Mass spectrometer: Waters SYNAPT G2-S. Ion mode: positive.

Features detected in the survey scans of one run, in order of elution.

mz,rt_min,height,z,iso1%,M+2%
588.5024,13.32,5.8e2,-,-,-
297.2152,13.32,5.4e2,-,-,-
614.4442,13.32,4.4e2,-,-,-
97.0755,13.32,3.9e2,-,-,-
535.4686,13.36,1.0e3,-,-,-
888.7525,13.36,9.1e2,-,-,-
698.5508,13.36,8.1e2,-,-,-
780.5432,13.36,7.4e2,-,-,-
926.6842,13.36,7.4e2,-,-,-
910.7203,13.36,7.1e2,-,-,-
879.7764,13.36,6.9e2,-,-,-
859.7498,13.36,6.9e2,-,-,-
738.5464,13.36,6.7e2,-,-,-
930.7048,13.36,6.6e2,-,-,-
974.8121,13.36,6.2e2,-,-,-
915.7802,13.36,5.9e2,-,-,-
895.7737,13.36,5.9e2,-,-,-
898.6911,13.36,5.6e2,-,-,-
505.3164,13.36,5.5e2,-,-,-
942.7539,13.36,5.2e2,-,-,-
605.4744,13.36,4.5e2,-,-,-
805.5504,13.36,3.6e2,-,-,-
869.7504,13.40,1.0e3,1,71,-
961.7041,13.40,8.3e2,-,-,-
877.6768,13.40,7.5e2,-,-,-
743.6134,13.40,7.5e2,-,-,-
538.4873,13.40,6.9e2,-,-,-
770.6340,13.40,6.2e2,-,-,-
890.7654,13.40,5.9e2,-,-,-
884.6811,13.40,5.2e2,-,-,-
841.7116,13.40,4.7e2,-,-,-
1009.7008,13.40,4.5e2,-,-,-
912.7684,13.40,4.4e2,-,-,-
841.6643,13.43,1.0e3,1,70,-
893.7722,13.43,1.0e3,-,-,-
899.7393,13.43,9.5e2,1,51,-
873.7249,13.43,9.0e2,-,-,-
996.7440,13.43,7.5e2,1,55,-
916.7842,13.43,7.4e2,-,-,-
813.6907,13.43,6.6e2,-,-,-
901.8435,13.43,6.6e2,-,-,-
849.7602,13.43,6.4e2,-,-,-
128.1427,13.43,6.2e2,-,-,-
796.5170,13.43,6.0e2,-,-,-
918.8033,13.43,5.7e2,-,-,-
825.6875,13.43,5.5e2,-,-,-
623.4973,13.43,5.5e2,-,-,-
987.7113,13.43,5.4e2,-,-,-
840.6156,13.43,5.2e2,-,-,-
986.7200,13.43,5.1e2,-,-,-
830.6663,13.43,4.8e2,-,-,-
525.4638,13.43,4.7e2,-,-,-
798.6631,13.43,4.3e2,-,-,-
783.6469,13.43,4.0e2,-,-,-
984.6899,13.43,4.0e2,-,-,-
981.7842,13.43,3.9e2,-,-,-
883.6666,13.43,3.8e2,-,-,-
914.7742,13.47,9.2e2,-,-,-
938.7175,13.47,8.7e2,-,-,-
904.8084,13.47,8.6e2,-,-,-
902.7150,13.47,8.5e2,-,-,-
913.7511,13.47,7.8e2,-,-,-
966.7863,13.47,6.4e2,-,-,-
931.7089,13.47,6.3e2,1,75,-
936.7971,13.47,5.6e2,-,-,-
868.7232,13.47,4.3e2,-,-,-
633.5054,13.47,4.0e2,-,-,-
994.7356,13.47,3.6e2,-,-,-
827.7050,13.47,3.3e2,-,-,-
985.7045,13.51,1.1e3,-,-,-
889.7622,13.51,7.4e2,-,-,-
894.6524,13.51,6.3e2,-,-,-
870.7407,13.51,5.3e2,-,-,-
457.2857,13.51,4.7e2,-,-,-
543.4752,13.51,4.6e2,-,-,-
928.7320,13.54,9.4e2,-,-,-
794.5046,13.54,8.3e2,1,69,-
759.5754,13.54,7.7e2,-,-,-
898.8575,13.54,7.4e2,-,-,-
960.6859,13.54,6.0e2,-,-,-
977.7283,13.54,5.3e2,-,-,-
814.6905,13.54,5.1e2,-,-,-
877.8045,13.54,4.4e2,-,-,-
964.7441,13.54,4.2e2,-,-,-
916.7485,13.54,3.4e2,-,-,-
964.7773,13.58,7.8e2,-,-,-
915.7338,13.58,7.6e2,-,-,-
881.8254,13.58,6.6e2,-,-,-
886.7070,13.58,4.9e2,-,-,-
441.2943,13.58,4.6e2,-,-,-
979.7637,13.58,4.5e2,-,-,-
865.6262,13.58,4.4e2,-,-,-
917.7450,13.58,4.2e2,-,-,-
949.7428,13.58,3.0e2,-,-,-
905.7871,13.62,1.0e3,-,-,-
873.8365,13.62,8.6e2,-,-,-
870.6832,13.62,8.3e2,-,-,-
918.7042,13.62,8.3e2,-,-,-
893.6466,13.62,7.8e2,-,-,-
731.4575,13.62,6.3e2,-,-,-
967.7071,13.71,1.0e3,-,-,-
889.7227,13.71,6.9e2,-,-,-
156.8889,13.75,5.7e2,-,-,-
823.6310,13.75,4.3e2,-,-,-
981.6834,13.75,3.1e2,-,-,-
140.9609,13.78,9.7e2,-,-,-
141.9343,13.78,5.0e2,-,-,-
93.9741,13.78,4.9e2,-,-,-
163.9899,13.81,6.4e2,-,-,-
116.9748,13.81,6.0e2,-,-,-
71.9398,13.81,3.1e2,-,-,-
215.9032,13.81,2.1e2,-,-,-
144.9810,13.84,1.0e3,-,-,-
105.9532,13.84,7.2e2,-,-,-
186.8990,13.84,7.0e2,-,-,-
217.1034,13.84,4.6e2,-,-,-
220.8662,13.84,4.4e2,-,-,-
154.9660,13.84,3.5e2,-,-,-
214.8889,13.84,3.4e2,-,-,-
376.8165,13.84,3.3e2,-,-,-
202.8944,13.84,3.0e2,-,-,-
110.9764,13.84,1.5e2,-,-,-
95.9526,13.87,5.5e2,-,-,-
159.9679,13.87,3.8e2,-,-,-
208.9111,13.87,2.2e2,-,-,-
202.8712,13.89,9.9e2,-,-,-
287.8868,13.89,6.5e2,-,-,-
254.8891,13.89,5.1e2,-,-,-
81.9372,13.89,4.6e2,-,-,-
365.7878,13.89,4.3e2,-,-,-
120.9683,13.89,2.6e2,-,-,-
67.9347,13.89,2.5e2,-,-,-
188.9039,13.89,2.4e2,-,-,-
376.7902,13.89,1.8e2,-,-,-
347.8161,13.92,7.0e2,-,-,-
295.8348,13.92,6.1e2,-,-,-
154.9889,13.92,4.7e2,-,-,-
146.9797,13.92,3.7e2,-,-,-
302.8170,13.92,3.7e2,-,-,-
231.8913,13.92,3.3e2,-,-,-
228.8935,13.92,2.8e2,-,-,-
481.7179,13.92,2.1e2,-,-,-
503.2008,13.92,2.0e2,-,-,-
157.8736,13.92,1.7e2,-,-,-
392.8120,13.94,8.1e2,-,-,-
215.8628,13.94,6.9e2,-,-,-
347.8139,13.94,6.8e2,-,-,-
361.7919,13.94,4.0e2,-,-,-
316.7960,13.94,3.9e2,-,-,-
206.9163,13.94,3.4e2,-,-,-
323.8321,13.94,3.1e2,-,-,-
293.8421,13.94,3.1e2,-,-,-
525.7081,13.94,3.1e2,-,-,-
184.8614,13.94,2.8e2,-,-,-
235.8636,13.94,2.8e2,-,-,-
404.7915,13.94,2.5e2,-,-,-
84.9373,13.94,2.4e2,-,-,-
95.9730,13.96,1.1e3,-,-,-
100.9313,13.96,1.0e3,-,-,-
94.9651,13.96,1.0e3,-,-,-
104.9576,13.96,8.5e2,-,-,-
236.8323,13.96,8.2e2,-,-,-
201.8630,13.96,5.8e2,-,-,-
230.8647,13.96,5.4e2,-,-,-
127.4566,13.96,5.4e2,-,-,-
109.9684,13.96,4.8e2,-,-,-
235.8676,13.96,4.7e2,-,-,-
156.0415,13.96,4.4e2,-,-,-
406.7904,13.96,4.3e2,-,-,-
270.8842,13.96,3.7e2,-,-,-
55.9339,13.96,3.5e2,-,-,-
168.8897,13.96,3.3e2,-,-,-
135.9913,13.96,3.0e2,-,-,-
362.7900,13.96,2.9e2,-,-,-
277.8583,13.96,2.9e2,-,-,-
93.4501,13.96,2.8e2,-,-,-
301.8860,13.96,2.6e2,-,-,-
123.9672,13.96,1.9e2,-,-,-
221.8542,13.96,1.8e2,-,-,-
68.9421,13.96,1.7e2,-,-,-
256.8891,13.98,1.0e3,-,-,-
480.7151,13.98,7.1e2,-,-,-
186.9549,13.98,6.7e2,-,-,-
90.9029,13.98,5.4e2,-,-,-
265.8634,13.98,4.5e2,-,-,-
451.7093,13.98,4.2e2,-,-,-
597.6413,13.98,4.1e2,-,-,-
435.7131,13.98,4.0e2,-,-,-
126.9602,13.98,3.5e2,-,-,-
255.8321,13.98,3.4e2,-,-,-
92.9664,13.98,3.4e2,-,-,-
185.9191,13.98,3.2e2,-,-,-
336.8602,13.98,3.1e2,-,-,-
136.4622,13.98,3.0e2,-,-,-
250.8555,13.98,3.0e2,-,-,-
259.8667,13.98,2.9e2,-,-,-
238.8306,13.98,2.6e2,-,-,-
873.7765,13.98,2.5e2,-,-,-
407.7883,13.98,2.5e2,-,-,-
220.8597,13.98,2.5e2,-,-,-
